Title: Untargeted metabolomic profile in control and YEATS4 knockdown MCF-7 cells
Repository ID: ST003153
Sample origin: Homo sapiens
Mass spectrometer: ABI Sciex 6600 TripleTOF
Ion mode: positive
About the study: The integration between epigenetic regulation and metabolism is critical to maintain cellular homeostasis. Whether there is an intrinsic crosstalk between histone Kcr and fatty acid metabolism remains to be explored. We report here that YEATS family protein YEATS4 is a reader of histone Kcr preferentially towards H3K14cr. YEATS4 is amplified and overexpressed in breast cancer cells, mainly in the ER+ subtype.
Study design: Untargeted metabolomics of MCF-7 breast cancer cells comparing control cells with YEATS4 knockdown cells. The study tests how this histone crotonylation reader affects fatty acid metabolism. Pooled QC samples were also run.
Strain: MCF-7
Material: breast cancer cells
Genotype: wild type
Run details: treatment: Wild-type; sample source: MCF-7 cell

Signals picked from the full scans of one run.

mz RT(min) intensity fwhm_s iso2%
676.483 2.34 3.5e3 5 -
750.595 2.34 3.4e3 6 -
311.270 2.34 3.0e3 3 -
448.360 2.34 2.6e3 6 -
440.391 2.34 2.5e3 6 -
237.205 2.34 2.4e3 26 -
442.406 2.34 1.4e3 7 -
450.376 2.34 1.4e3 7 -
162.071 2.34 1.3e3 26 -
353.199 2.36 5.5e3 5 5
186.228 2.36 2.6e3 3 -
464.404 2.36 2.2e3 10 -
557.309 2.36 2.1e3 3 -
522.340 2.36 1.9e3 5 -
359.249 2.36 1.6e3 5 -
579.294 2.36 1.6e3 3 -
369.360 2.36 1.5e3 4 -
218.100 2.37 7.3e3 19 -
650.465 2.37 6.4e3 4 9
722.563 2.38 3.3e3 5 -
648.450 2.38 3.2e3 5 -
833.688 2.38 2.1e3 7 -
446.344 2.38 1.9e3 5 -
212.172 2.38 1.6e3 8 -
166.055 2.38 1.6e3 7 -
529.378 2.39 1.2e4 5 -
677.481 2.39 3.0e3 6 -
158.065 2.39 3.0e3 38 -
452.238 2.39 2.3e3 3 -
113.049 2.39 2.1e3 18 -
538.371 2.39 2.0e3 6 -
239.097 2.39 1.9e3 22 -
138.059 2.39 1.9e3 5 -
190.059 2.39 1.4e3 7 -
414.375 2.41 1.3e4 5 -
145.080 2.41 6.9e3 23 -
193.115 2.41 5.5e3 8 -
493.312 2.41 2.1e3 3 -
675.462 2.41 1.9e3 3 -
533.304 2.41 1.8e3 3 -
511.324 2.41 1.7e3 3 -
339.302 2.41 1.6e3 3 -
424.359 2.42 7.5e3 6 -
412.358 2.42 7.1e3 5 -
510.472 2.42 1.9e3 3 -
167.087 2.43 5.0e3 31 -
343.309 2.43 3.2e3 5 -
82.054 2.43 2.4e3 20 -
301.153 2.43 2.2e3 20 -
170.097 2.44 1.2e4 8 -
501.346 2.44 3.0e3 4 -
504.424 2.44 2.3e3 3 -
422.343 2.44 1.6e3 4 -
98.978 2.45 8.8e3 16 -
502.409 2.45 7.3e3 3 -
110.074 2.45 6.5e3 9 -
309.138 2.45 3.9e3 5 -
462.388 2.45 3.9e3 8 -
482.438 2.45 1.9e3 4 -
727.603 2.45 1.7e3 9 -
550.372 2.47 1.9e3 3 -
166.078 2.48 7.2e3 5 -
677.585 2.48 4.3e3 6 -
472.362 2.48 2.5e3 2 -
71.953 2.48 2.0e3 14 -
699.573 2.48 1.5e3 8 -
460.376 2.48 1.3e3 5 -
454.406 2.49 7.6e3 3 -
529.378 2.49 7.4e3 3 -
386.058 2.49 6.6e3 6 -
328.224 2.49 3.7e3 9 -
384.325 2.49 2.5e3 6 -
729.620 2.49 2.5e3 9 -
458.355 2.49 2.4e3 7 -
448.371 2.49 2.4e3 7 -
100.938 2.49 2.3e3 30 -
282.082 2.49 2.3e3 5 -
536.428 2.49 2.1e3 13 -
510.339 2.49 1.6e3 5 -
531.381 2.49 1.6e3 5 -
118.089 2.49 1.3e3 9 -
109.054 2.50 6.8e3 5 -
135.656 2.50 4.0e3 6 -
83.012 2.50 3.4e3 78 -
140.006 2.50 2.9e3 14 -
524.356 2.50 2.8e3 4 -
394.323 2.50 2.6e3 7 -
474.376 2.50 2.5e3 3 -
440.389 2.50 2.3e3 3 -
521.117 2.50 2.3e3 5 -
126.069 2.50 1.4e3 4 -
456.339 2.51 4.3e3 4 -
271.126 2.51 2.9e3 4 -
453.361 2.51 2.2e3 8 -
94.043 2.51 1.8e3 6 -
725.585 2.52 9.1e3 4 -
392.308 2.52 8.2e3 5 -
522.342 2.52 1.7e3 3 -
472.314 2.52 1.4e3 3 -
723.573 2.53 5.9e3 4 -
